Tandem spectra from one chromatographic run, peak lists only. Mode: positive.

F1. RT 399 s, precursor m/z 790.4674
	133.0863(4)
	177.1130(7)
	189.0410(4)
	233.0680(7)
	265.1604(4)
	277.0928(7)
	283.1707(3)
	283.2618(32)
	284.2641(15)
	311.2846(4)
	327.1992(6)
	331.1724(3)
	371.2367(3)
	375.1912(4)
	437.2418(4)
	525.2903(4)
	609.3903(5)
	675.4561(12)
	689.5249(7)
	689.6895(3)
	690.5206(7)
	693.3077(3)
	693.4758(100)
	694.4820(39)
	695.4800(12)
	715.5161(8)
	731.0220(3)
	774.4980(3)
	783.0153(11)
	783.5126(15)
	784.0204(7)
	784.5192(8)
	785.4926(11)
	785.9907(12)
	786.4888(4)
	787.4969(3)

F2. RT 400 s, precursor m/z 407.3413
	89.0558(4)
	98.0843(4)
	98.0981(5)
	109.1039(5)
	111.1138(4)
	113.1317(10)
	127.1462(9)
	133.0850(100)
	134.0869(9)
	135.0952(4)
	139.0065(5)
	143.0865(4)
	151.1009(6)
	155.0958(5)
	169.1936(11)
	174.0720(6)
	177.1119(23)
	195.1216(10)
	213.2216(22)
	221.1375(10)
	232.1223(4)
	239.1481(83)
	240.1497(12)
	240.2402(5)
	257.2478(13)
	258.2515(8)
	274.1765(4)
	282.1242(4)
	301.2727(6)
	306.2208(4)
	311.2538(15)
	312.2694(4)
	319.2858(4)
	334.1842(5)
	363.3159(6)
	407.3358(62)

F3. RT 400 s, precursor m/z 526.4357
	84.0493(8)
	115.1121(6)
	117.1001(7)
	124.0881(6)
	127.0242(7)
	133.0855(15)
	135.0780(6)
	145.0864(7)
	160.9916(6)
	173.1496(14)
	177.1117(14)
	181.2023(6)
	217.1743(6)
	219.1388(7)
	221.1364(12)
	225.1182(7)
	231.1962(10)
	243.1554(6)
	255.2311(9)
	270.9107(8)
	273.1339(7)
	283.1747(7)
	283.2692(9)
	297.7460(6)
	315.2868(13)
	316.2129(7)
	327.2029(43)
	328.2029(18)
	373.2897(6)
	377.2798(6)
	471.3745(7)
	507.3736(8)
	509.4054(100)
	510.4059(51)
	511.4079(17)
	523.3485(8)

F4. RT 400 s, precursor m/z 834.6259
	115.0780(8)
	133.0839(12)
	177.1132(6)
	221.1391(17)
	239.1484(6)
	283.2618(46)
	284.2668(13)
	309.1871(9)
	311.2877(7)
	349.1848(7)
	353.2112(7)
	371.2400(7)
	394.2061(12)
	437.2407(6)
	438.3235(7)
	481.2589(6)
	525.2892(10)
	569.3076(6)
	719.4866(8)
	737.4981(40)
	738.5064(19)
	739.5023(8)
	745.4124(6)
	759.5521(8)
	783.0003(6)
	817.5859(11)
	818.5882(6)
	819.0212(10)
	827.0443(35)
	827.5325(23)
	828.0370(13)
	828.5438(6)
	829.5060(11)
	830.0247(11)
	830.5172(7)
	834.6170(100)

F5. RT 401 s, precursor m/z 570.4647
	121.1022(9)
	133.0854(27)
	171.0633(9)
	177.1111(32)
	178.1123(9)
	187.0726(8)
	189.0274(9)
	221.1354(27)
	223.0112(8)
	239.2367(11)
	247.1582(8)
	255.2372(11)
	257.2422(9)
	271.2618(19)
	272.2638(8)
	283.2620(32)
	284.2671(12)
	297.2392(56)
	298.2439(20)
	305.1536(18)
	313.7465(9)
	315.2848(18)
	349.1774(10)
	371.2248(41)
	372.2350(14)
	421.2523(8)
	437.2378(9)
	459.2755(16)
	522.8711(8)
	523.3622(9)
	532.3455(13)
	553.4286(100)
	554.4329(52)
	555.4263(12)
	567.9875(18)
	568.3178(14)

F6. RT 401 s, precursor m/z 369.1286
	107.0703(100)
	117.0657(42)
	127.1116(47)
	133.0774(49)
	133.0981(42)
	145.0960(73)
	149.1302(42)
	164.0610(49)
	165.0707(82)
	166.0736(64)
	186.1411(42)
	195.0786(84)
	196.0828(38)
	200.0097(42)
	212.1612(42)
	241.1008(47)
	243.0591(36)
	262.0701(47)
	282.2745(42)
	283.0333(51)
	324.3238(78)
	325.2351(42)
	326.1967(44)
	327.0807(38)
	349.2703(51)
	366.1374(42)
	367.0128(78)
	367.3239(49)

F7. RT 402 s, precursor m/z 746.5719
	117.0878(6)
	131.0698(5)
	133.0860(9)
	134.0885(4)
	177.1081(7)
	195.1222(7)
	221.1336(5)
	239.1506(5)
	283.2618(38)
	284.2643(8)
	287.1521(4)
	309.1884(4)
	315.2937(4)
	327.1973(4)
	353.2188(4)
	375.2069(4)
	397.2356(4)
	481.2580(4)
	503.2510(4)
	551.3090(6)
	569.3262(4)
	613.3482(4)
	649.4493(4)
	729.5338(15)
	730.4921(4)
	730.5484(7)
	730.9838(5)
	731.5303(6)
	738.1619(4)
	738.9872(12)
	739.4841(11)
	739.9833(7)
	740.5042(6)
	741.4623(13)
	741.9717(10)
	746.5616(100)

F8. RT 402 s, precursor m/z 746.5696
	133.0853(11)
	134.0905(4)
	173.1557(4)
	175.0942(5)
	177.1110(12)
	178.1164(3)
	221.1378(7)
	265.1614(4)
	283.2619(53)
	284.2654(11)
	353.2116(5)
	371.2267(4)
	397.2434(3)
	481.2548(6)
	482.2557(4)
	525.2828(4)
	547.3311(6)
	564.3508(3)
	569.3132(4)
	632.3956(4)
	634.7046(4)
	729.5359(27)
	730.4633(4)
	730.5361(6)
	738.9856(14)
	739.4860(15)
	739.9890(7)
	740.4868(4)
	740.9894(3)
	741.4695(15)
	741.9646(13)
	742.4626(8)
	742.7853(4)
	743.1193(4)
	744.1192(4)
	746.5618(100)

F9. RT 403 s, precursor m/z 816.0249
	95.0469(4)
	111.0440(4)
	131.0682(3)
	133.0844(21)
	155.0720(5)
	177.1097(5)
	195.1167(3)
	243.1222(6)
	255.2292(4)
	283.1709(3)
	283.2623(100)
	284.2664(18)
	287.1466(6)
	311.2931(4)
	349.1748(6)
	393.2097(3)
	419.2251(3)
	437.2323(4)
	463.2524(3)
	481.2589(6)
	499.3553(3)
	525.2924(7)
	527.3035(3)
	569.3152(3)
	698.4049(4)
	701.3940(3)
	785.4186(3)
	797.0177(4)
	805.0195(7)
	805.5192(5)
	807.5002(3)
	813.1698(4)
	813.5374(63)
	814.0392(55)
	814.1732(7)
	816.0168(68)

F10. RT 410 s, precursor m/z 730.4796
	111.0407(3)
	133.0849(13)
	155.0671(3)
	221.1360(2)
	239.1487(4)
	243.1253(2)
	255.2313(3)
	283.1747(3)
	283.2621(92)
	284.2653(26)
	285.2674(3)
	287.1463(3)
	305.1566(2)
	311.2879(4)
	331.1767(3)
	375.2056(4)
	376.1942(2)
	437.2380(3)
	481.2537(2)
	507.2690(2)
	525.2884(2)
	569.2952(2)
	612.0231(2)
	623.7225(2)
	708.9563(2)
	719.4486(6)
	719.9526(5)
	720.4537(5)
	726.4900(7)
	726.9880(4)
	727.4308(9)
	727.9581(38)
	728.1424(2)
	728.4608(50)
	728.9625(24)
	730.4686(100)

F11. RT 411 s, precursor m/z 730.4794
	111.0431(1)
	123.1168(1)
	133.0847(9)
	137.0600(2)
	177.1112(4)
	239.1458(2)
	243.1202(2)
	255.2293(1)
	283.1679(2)
	283.2623(100)
	284.2665(19)
	285.2708(3)
	287.1467(3)
	305.1558(2)
	327.1982(2)
	375.1997(2)
	419.2265(2)
	437.2363(2)
	481.2627(1)
	482.2640(2)
	499.3612(2)
	525.2881(2)
	569.3158(2)
	717.9782(2)
	719.4451(6)
	719.9564(3)
	720.4570(2)
	720.9592(2)
	726.4959(2)
	726.9836(2)
	727.4320(7)
	727.8024(2)
	727.9628(42)
	728.4635(32)
	728.9666(21)
	730.4706(85)

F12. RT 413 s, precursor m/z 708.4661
	99.0433(2)
	111.0457(3)
	113.0591(2)
	131.0669(3)
	133.0840(9)
	134.0896(2)
	177.1109(4)
	199.0933(2)
	221.1407(2)
	239.1487(3)
	239.2389(2)
	283.2626(100)
	284.2657(28)
	287.1501(3)
	305.1557(2)
	311.2978(4)
	327.2026(2)
	331.1765(2)
	375.2011(2)
	419.2438(2)
	438.2414(2)
	481.2575(2)
	525.2954(2)
	609.3083(2)
	664.4264(2)
	697.4336(5)
	697.9324(6)
	698.4395(3)
	699.9565(2)
	704.4763(3)
	704.9700(3)
	705.4224(8)
	705.9484(35)
	706.3462(2)
	706.4514(28)
	706.9543(14)

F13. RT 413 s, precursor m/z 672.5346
	115.1110(31)
	116.1137(4)
	117.0920(13)
	118.0919(3)
	133.0846(7)
	173.1525(100)
	174.1554(13)
	175.0897(4)
	175.1318(13)
	177.1107(8)
	221.1384(4)
	231.1938(75)
	232.1969(13)
	233.1729(12)
	249.1994(7)
	251.1852(6)
	283.1689(4)
	283.2627(79)
	284.2642(14)
	287.1508(4)
	289.2351(20)
	291.2166(6)
	309.2265(4)
	331.1718(9)
	347.2774(18)
	349.2542(5)
	365.2987(3)
	375.1985(4)
	405.3203(8)
	465.3398(5)
	655.4979(42)
	656.5025(15)
	657.5015(4)
	664.4395(5)
	669.7240(4)
	670.3914(5)

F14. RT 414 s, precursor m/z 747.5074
	109.0992(2)
	117.0915(1)
	131.0711(2)
	133.0843(13)
	155.0662(2)
	175.0976(2)
	177.1110(4)
	221.1398(2)
	239.2354(1)
	243.1217(4)
	283.2625(100)
	284.2651(15)
	285.2683(2)
	287.1458(2)
	305.1568(2)
	311.2922(2)
	331.1725(3)
	349.1822(2)
	393.2073(3)
	419.2267(1)
	437.2407(2)
	463.2544(2)
	481.2636(2)
	525.2863(3)
	587.4156(1)
	631.4394(1)
	738.9870(6)
	739.4866(5)
	739.9869(3)
	740.4882(2)
	741.4647(3)
	741.9601(3)
	742.4708(2)
	742.9708(2)
	745.4765(2)
	747.4995(55)

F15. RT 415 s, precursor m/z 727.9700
	111.0428(1)
	117.0899(1)
	133.0846(8)
	137.0578(1)
	155.0687(1)
	177.1094(3)
	195.1220(1)
	199.0955(3)
	221.1307(1)
	239.2351(2)
	243.1196(1)
	255.2309(29)
	256.2323(3)
	283.1707(2)
	283.2627(100)
	284.2654(19)
	284.3042(1)
	285.2677(3)
	288.1570(1)
	311.2937(1)
	327.1967(1)
	331.1786(2)
	375.1993(2)
	437.2375(3)
	463.2509(1)
	716.9730(6)
	717.4731(4)
	717.9754(2)
	719.4509(4)
	719.9489(2)
	725.4863(36)
	725.9850(24)
	727.9620(33)

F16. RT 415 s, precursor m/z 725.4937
	99.0447(2)
	111.0414(3)
	131.0719(2)
	133.0852(11)
	155.0679(3)
	175.0944(2)
	177.1136(3)
	199.0885(3)
	243.1241(2)
	255.2308(13)
	261.1298(2)
	283.1783(2)
	283.2626(100)
	284.2666(17)
	285.2651(5)
	287.1493(3)
	311.2946(2)
	349.1795(2)
	375.2023(2)
	393.2195(4)
	437.2368(6)
	459.2820(2)
	463.2516(2)
	481.2602(4)
	587.4052(3)
	631.4340(3)
	716.9709(10)
	717.4744(9)
	717.9711(5)
	718.4730(3)
	719.4493(5)
	719.9545(6)
	720.4556(3)
	722.5442(2)
	723.4540(2)
	725.4858(63)

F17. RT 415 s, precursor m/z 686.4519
	95.0522(3)
	129.0489(2)
	133.0855(6)
	137.0601(3)
	177.1119(3)
	221.1355(2)
	255.2306(23)
	256.2339(5)
	283.1746(3)
	283.2620(100)
	284.2666(22)
	285.2774(3)
	287.1471(4)
	311.2926(6)
	327.2010(2)
	331.1684(2)
	349.1787(3)
	375.1929(2)
	393.2157(2)
	481.2677(4)
	674.4484(3)
	675.4224(14)
	675.9199(3)
	676.4229(4)
	676.9169(3)
	677.4474(3)
	682.4635(9)
	682.9655(4)
	683.4052(13)
	683.4609(7)
	683.9342(52)
	684.4373(27)
	684.9374(25)

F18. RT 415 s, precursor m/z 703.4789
	113.0593(3)
	133.0848(9)
	155.0695(2)
	177.1083(3)
	199.0936(4)
	217.1020(2)
	221.1349(2)
	283.1705(3)
	283.2622(100)
	284.2657(12)
	285.2707(2)
	287.1447(4)
	305.1625(2)
	311.2956(3)
	331.1734(2)
	349.1814(2)
	393.2128(2)
	437.2402(3)
	481.2584(3)
	569.3092(2)
	587.4078(3)
	694.9576(11)
	695.4594(8)
	695.9623(4)
	696.4659(2)
	697.4321(9)
	697.9349(6)
	698.4394(3)
	700.5588(4)
	701.5571(2)
	701.9661(2)
	703.4711(54)

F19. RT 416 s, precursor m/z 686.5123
	131.0686(3)
	133.0855(13)
	175.0954(4)
	177.1107(8)
	195.1176(4)
	199.0969(3)
	221.1352(6)
	223.1536(3)
	239.2332(4)
	243.1203(3)
	255.2294(40)
	256.2325(6)
	277.0912(3)
	283.1709(4)
	283.2616(100)
	284.2656(32)
	285.2660(5)
	287.1514(6)
	305.1570(4)
	309.1895(5)
	311.2920(5)
	331.1731(3)
	371.2244(3)
	419.2227(6)
	481.2585(4)
	669.4747(10)
	670.4796(5)
	675.4211(9)
	675.9249(12)
	676.4296(5)
	677.4208(3)
	683.4083(9)
	683.9322(8)
	684.4385(7)
	684.9383(4)
	686.5051(27)

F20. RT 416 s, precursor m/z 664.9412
	102.0658(2)
	113.0598(3)
	133.0849(5)
	134.0861(4)
	175.0982(3)
	177.1114(3)
	223.1447(3)
	227.1331(3)
	255.2300(4)
	256.2322(2)
	261.1327(3)
	283.2615(100)
	284.2653(35)
	286.2767(4)
	311.2960(4)
	327.2033(3)
	371.2209(4)
	439.2353(2)
	462.7592(2)
	495.5775(3)
	512.8044(2)
	550.0045(3)
	569.3278(2)
	610.4603(3)
	653.4127(11)
	653.9072(4)
	654.4164(4)
	657.3452(3)
	661.9205(27)
	662.0847(4)
	662.4241(15)
	662.9255(11)

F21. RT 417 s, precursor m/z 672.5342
	115.1111(16)
	116.1133(2)
	117.0896(6)
	133.0853(2)
	159.1343(1)
	173.1529(47)
	174.1562(5)
	175.1314(6)
	177.1111(2)
	189.1467(1)
	217.1017(1)
	231.1946(28)
	232.1979(5)
	233.1738(6)
	251.1801(1)
	255.2284(3)
	283.1741(2)
	283.2619(20)
	284.2654(5)
	289.2363(13)
	290.2361(2)
	291.2155(4)
	308.2452(1)
	309.2296(2)
	311.2936(2)
	347.2766(6)
	348.2785(2)
	349.2599(3)
	367.2653(1)
	405.3225(2)
	425.3069(1)
	655.4966(15)
	656.5018(7)
	657.4929(2)
	670.4954(2)
	672.5258(100)

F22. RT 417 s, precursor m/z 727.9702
	109.0996(2)
	111.0434(2)
	131.0682(3)
	133.0848(9)
	153.0548(2)
	163.0718(2)
	177.1094(3)
	178.1163(2)
	217.1062(2)
	239.2437(4)
	243.1234(2)
	255.2287(4)
	256.2334(2)
	261.1285(3)
	283.1670(3)
	283.2618(100)
	284.2648(18)
	311.2930(4)
	312.2903(2)
	327.2961(2)
	331.1710(2)
	419.2268(3)
	437.2343(3)
	463.2630(2)
	481.2570(2)
	507.2796(2)
	675.4560(3)
	716.9723(9)
	717.4685(7)
	717.9727(2)
	718.4846(2)
	719.4548(5)
	719.9547(4)
	720.4500(2)
	725.4850(42)
	725.9865(36)

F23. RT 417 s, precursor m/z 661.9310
	111.0417(3)
	131.0697(3)
	133.0834(9)
	155.0685(3)
	178.1147(3)
	200.0995(3)
	221.1352(4)
	239.2388(4)
	283.1793(3)
	283.2627(100)
	284.2633(20)
	287.1455(3)
	305.1576(3)
	311.2958(5)
	349.1819(5)
	437.2310(4)
	465.3889(3)
	489.2422(3)
	614.3421(3)
	631.4388(4)
	650.9289(10)
	651.4337(12)
	651.9354(7)
	653.4066(8)
	653.9064(6)
	654.4138(4)
	655.1124(3)
	658.3776(3)
	658.4166(3)
	658.5068(14)
	659.3758(3)
	659.4449(36)
	659.5092(8)
	659.7618(3)
	659.9471(26)

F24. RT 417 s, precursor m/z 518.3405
	117.0893(7)
	133.0854(9)
	135.0755(5)
	137.1073(5)
	151.0983(6)
	175.1333(9)
	176.0949(5)
	177.1105(15)
	178.0977(5)
	199.0995(5)
	211.0591(4)
	219.2050(4)
	239.1471(20)
	239.2304(6)
	256.2672(6)
	269.2471(5)
	272.9760(5)
	275.7257(5)
	281.2430(8)
	283.2606(23)
	284.2697(4)
	285.2415(5)
	337.6931(5)
	353.1972(11)
	371.2279(5)
	382.2776(6)
	393.2038(5)
	421.3515(100)
	422.3562(31)
	438.3810(31)
	439.3806(8)
	441.2668(5)
	461.2507(6)
	481.3587(5)
	492.7578(5)
	515.3534(8)

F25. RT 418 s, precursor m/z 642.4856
	124.0814(5)
	133.0842(20)
	177.1107(10)
	195.1179(8)
	199.0979(5)
	206.1119(6)
	221.1381(4)
	239.1470(12)
	239.2345(9)
	241.1408(4)
	243.1247(5)
	251.0742(5)
	255.2315(48)
	256.2339(15)
	257.2378(7)
	283.1726(4)
	283.2625(100)
	284.2645(26)
	285.2646(5)
	287.1458(8)
	297.2864(5)
	309.2806(5)
	311.2921(8)
	312.2993(6)
	331.1753(8)
	415.2554(6)
	459.2734(5)
	481.2523(5)
	525.2807(6)
	625.4493(12)
	626.4481(8)
	631.3991(13)
	631.8998(6)
	639.9116(12)
	640.4086(15)
	640.9063(5)

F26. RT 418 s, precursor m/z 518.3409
	99.0396(7)
	105.0316(7)
	115.0779(9)
	118.0940(9)
	131.0713(9)
	133.0851(30)
	143.1055(7)
	181.1299(7)
	217.1888(7)
	232.1222(6)
	233.1758(7)
	234.9660(7)
	239.1453(15)
	239.2477(6)
	242.1916(11)
	252.1243(8)
	265.1624(8)
	281.2474(16)
	282.2496(12)
	283.2621(41)
	302.1671(7)
	304.1888(7)
	327.1740(7)
	332.1700(7)
	333.3124(8)
	340.1859(7)
	393.2118(13)
	417.7989(7)
	421.3506(100)
	422.3575(24)
	423.3608(12)
	438.3811(25)
	439.3710(13)
	440.3892(11)
	451.1571(8)
	503.3176(7)

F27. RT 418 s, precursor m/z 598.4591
	105.0704(4)
	117.0920(4)
	133.0853(9)
	155.0982(4)
	175.0954(3)
	177.1130(10)
	195.1179(4)
	217.7840(4)
	219.1232(5)
	221.1392(5)
	239.2365(4)
	240.2340(3)
	243.1168(6)
	255.2310(100)
	256.2337(16)
	257.2361(11)
	283.2626(35)
	284.2672(10)
	294.1581(4)
	297.2795(6)
	299.2594(4)
	306.2067(4)
	320.1706(3)
	331.1690(6)
	337.2732(4)
	371.2201(5)
	371.7048(4)
	415.2485(3)
	419.2292(10)
	581.4210(28)
	582.4296(5)
	587.3724(4)
	587.8806(7)
	595.8649(6)
	596.8516(4)
	598.4531(47)

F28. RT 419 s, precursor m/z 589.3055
	133.0869(3)
	142.9382(4)
	144.9331(2)
	177.1110(3)
	239.0800(3)
	243.1269(2)
	265.1044(3)
	266.1993(2)
	281.2480(2)
	282.1238(2)
	283.1270(1)
	283.2613(7)
	284.2653(3)
	309.2796(2)
	311.2908(3)
	371.2929(2)
	380.3073(2)
	381.3104(1)
	415.2526(2)
	421.2917(1)
	441.3059(2)
	443.3216(2)
	469.3488(3)
	470.3529(2)
	485.3438(4)
	509.3398(3)
	510.4323(2)
	511.4389(2)
	546.3552(5)
	547.3644(2)
	551.3686(3)
	569.3724(2)
	570.3776(2)
	576.3871(2)
	587.3915(2)
	589.2969(100)

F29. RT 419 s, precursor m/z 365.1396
	109.1047(5)
	110.9754(5)
	116.9804(5)
	119.0659(4)
	140.9966(4)
	141.0155(4)
	149.0063(5)
	151.0495(4)
	151.0959(4)
	152.0613(7)
	153.0689(6)
	157.0130(4)
	175.0136(5)
	177.0089(4)
	183.0132(5)
	189.0054(4)
	201.1488(6)
	220.0490(4)
	225.1688(4)
	238.1185(5)
	243.0993(4)
	251.0458(73)
	252.0509(6)
	253.0343(5)
	261.1791(4)
	281.1231(4)
	285.1359(11)
	286.1456(5)
	303.1457(15)
	309.0556(5)
	319.1468(6)
	321.1528(6)
	324.2067(5)
	325.1990(5)
	339.1651(5)
	365.1364(100)

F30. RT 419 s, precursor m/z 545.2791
	124.9933(16)
	137.1376(18)
	141.1161(19)
	142.9354(16)
	145.1007(14)
	151.0372(16)
	159.1152(14)
	166.0865(14)
	177.1104(31)
	227.1181(14)
	227.2350(38)
	229.1402(16)
	230.1484(14)
	247.1299(14)
	254.1361(15)
	266.1604(16)
	268.1068(15)
	271.2599(20)
	283.1667(18)
	306.2136(15)
	329.2034(30)
	365.1487(15)
	377.3201(18)
	387.2447(17)
	415.2426(28)
	439.2728(16)
	465.3777(100)
	504.1207(16)
	511.3721(25)
	512.2823(16)
	513.3403(16)
	535.8432(16)
	538.2159(17)
	542.4221(16)
	542.4795(20)
	543.3665(15)

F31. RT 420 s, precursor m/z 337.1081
	110.1038(8)
	149.1374(8)
	151.0951(7)
	258.1293(9)
	292.2992(7)
	317.2388(7)
	319.2804(8)
	333.3522(7)
	335.1252(5)
	335.1697(6)
	335.2245(7)
	335.2610(5)
	337.1039(100)

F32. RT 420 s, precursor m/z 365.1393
	133.0819(11)
	134.9854(11)
	137.1305(11)
	152.0596(19)
	163.0768(12)
	167.0179(12)
	169.0719(11)
	175.0159(15)
	182.0193(12)
	188.9999(10)
	201.1458(16)
	201.1837(11)
	202.1634(12)
	243.0941(8)
	251.0460(100)
	252.0488(13)
	281.2430(12)
	282.1406(10)
	285.1282(12)
	303.1458(13)
	321.3526(13)
	328.2535(11)
	339.1704(10)
	344.1668(10)
	347.3182(10)
	358.2518(12)
	363.2943(11)

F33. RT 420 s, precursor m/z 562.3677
	91.0518(6)
	124.9932(6)
	133.0834(19)
	137.0560(7)
	153.0941(6)
	178.1189(6)
	188.0717(7)
	188.1045(7)
	194.7972(8)
	199.0911(6)
	227.1318(8)
	242.1513(7)
	269.2506(7)
	271.2607(8)
	281.2464(9)
	283.2615(10)
	292.1767(6)
	311.2894(9)
	312.0335(6)
	313.2956(7)
	360.3018(6)
	410.2057(6)
	459.2885(7)
	460.2946(6)
	465.3806(67)
	466.3782(31)
	467.3811(14)
	472.7865(6)
	481.1318(6)
	482.4003(100)
	483.4081(30)
	484.4039(10)
	533.3699(7)
	559.3936(8)
	560.3289(12)
	560.3720(11)

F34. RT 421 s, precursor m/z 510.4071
	100.0472(6)
	117.0957(6)
	125.0955(6)
	133.0837(10)
	134.0884(5)
	146.0914(6)
	149.1349(6)
	155.0734(6)
	155.9833(5)
	177.1101(9)
	178.9637(6)
	183.2014(5)
	204.1527(6)
	210.1156(6)
	221.1504(8)
	232.1251(6)
	240.0244(6)
	247.2142(6)
	255.2300(100)
	256.2332(12)
	271.2592(9)
	281.2412(7)
	283.2557(8)
	295.2364(6)
	300.2638(7)
	304.8096(5)
	328.2031(6)
	351.2010(6)
	359.3176(6)
	373.1741(6)
	474.3614(8)
	493.3750(31)
	494.3647(10)
	495.3816(11)
	508.3938(6)
	510.4041(13)

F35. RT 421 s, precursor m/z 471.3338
	105.0723(6)
	128.9923(5)
	143.0888(6)
	185.1332(6)
	187.0833(8)
	193.1607(6)
	217.1945(6)
	280.2103(5)
	298.0717(7)
	299.2610(4)
	315.1740(5)
	316.1913(5)
	369.2745(5)
	421.1866(7)
	439.3143(9)
	465.7105(8)
	468.3973(4)
	469.3044(16)
	471.3277(100)

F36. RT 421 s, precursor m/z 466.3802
	111.1137(7)
	131.0735(5)
	133.0832(6)
	134.0860(6)
	151.1007(9)
	153.1212(6)
	180.0051(6)
	209.0162(6)
	220.2170(7)
	221.1371(5)
	227.2340(7)
	239.1485(10)
	255.2302(100)
	256.2350(55)
	257.2323(7)
	265.2075(7)
	283.1760(14)
	283.2671(7)
	284.1780(6)
	299.2645(5)
	301.2690(7)
	308.1963(6)
	316.2903(6)
	350.2775(6)
	353.1959(7)
	367.2220(6)
	369.1905(6)
	415.3148(6)
	421.3455(16)
	431.2838(6)
	433.3310(6)
	449.3568(15)
	450.3337(4)
	452.3104(5)
	456.7780(6)
	463.9274(6)

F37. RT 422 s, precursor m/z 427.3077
	94.0642(5)
	131.0826(5)
	133.0842(6)
	147.0625(6)
	154.9991(5)
	169.1003(7)
	190.1688(5)
	225.2164(5)
	266.2608(6)
	271.1493(5)
	322.3080(5)
	326.3076(5)
	351.3015(5)
	355.1877(6)
	384.3586(5)
	393.3583(5)
	409.3423(5)
	410.3346(8)
	410.3628(5)
	411.2993(4)
	411.3573(4)
	427.3018(100)

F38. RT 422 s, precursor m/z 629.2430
	95.0482(13)
	123.1242(14)
	133.0877(24)
	138.0633(14)
	142.9374(24)
	146.0914(15)
	163.0742(14)
	175.1305(13)
	177.1137(33)
	199.1290(14)
	219.1225(13)
	233.0711(16)
	239.0836(20)
	241.1067(16)
	243.1485(13)
	250.1550(15)
	251.0727(19)
	283.2607(54)
	284.2660(16)
	297.2729(27)
	301.8387(15)
	311.2936(38)
	313.3073(14)
	315.2870(17)
	345.2353(19)
	463.2582(19)
	481.2601(13)
	507.2814(16)
	513.3766(46)
	547.3606(23)
	594.5997(15)
	622.9335(21)
	623.9261(16)
	627.3089(39)
	627.3871(18)
	629.2359(100)

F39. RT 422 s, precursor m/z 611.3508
	88.0510(5)
	133.0840(9)
	144.0798(5)
	155.0733(3)
	155.0981(4)
	163.0692(4)
	171.1203(4)
	184.0851(5)
	199.1359(4)
	234.1498(4)
	239.2338(6)
	244.1291(4)
	268.2662(4)
	270.2465(4)
	283.2589(14)
	305.7475(3)
	311.2927(6)
	312.2864(4)
	318.1848(3)
	323.1906(4)
	348.7276(4)
	356.2338(4)
	395.3658(5)
	430.2439(3)
	445.2389(4)
	509.4079(4)
	520.3549(4)
	526.4818(4)
	527.4303(6)
	528.4421(4)
	531.3850(100)
	532.3896(35)
	533.3846(9)
	595.4193(3)
	601.4177(4)
	603.4069(4)

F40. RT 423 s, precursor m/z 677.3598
	125.0600(3)
	133.0853(10)
	142.9355(4)
	177.1113(6)
	221.1388(3)
	243.1201(3)
	265.0986(6)
	283.1088(3)
	283.2614(9)
	284.2648(3)
	287.1433(3)
	309.2780(3)
	311.2946(11)
	312.2974(2)
	327.1992(3)
	337.1017(4)
	365.1399(3)
	391.1940(2)
	399.2232(2)
	415.2525(3)
	430.9249(2)
	437.2270(2)
	443.3576(2)
	445.2435(2)
	484.3689(2)
	525.2863(3)
	557.4031(24)
	558.4033(7)
	575.4269(2)
	597.4625(6)
	653.4279(2)
	653.9092(2)
	657.3690(2)
	673.4051(3)
	675.4636(10)
	677.3500(100)

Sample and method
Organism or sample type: Homo sapiens
Instrument: maXis
Study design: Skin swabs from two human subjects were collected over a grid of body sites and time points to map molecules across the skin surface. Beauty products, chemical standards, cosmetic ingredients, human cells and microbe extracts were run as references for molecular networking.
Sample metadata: material: skin swab
Project: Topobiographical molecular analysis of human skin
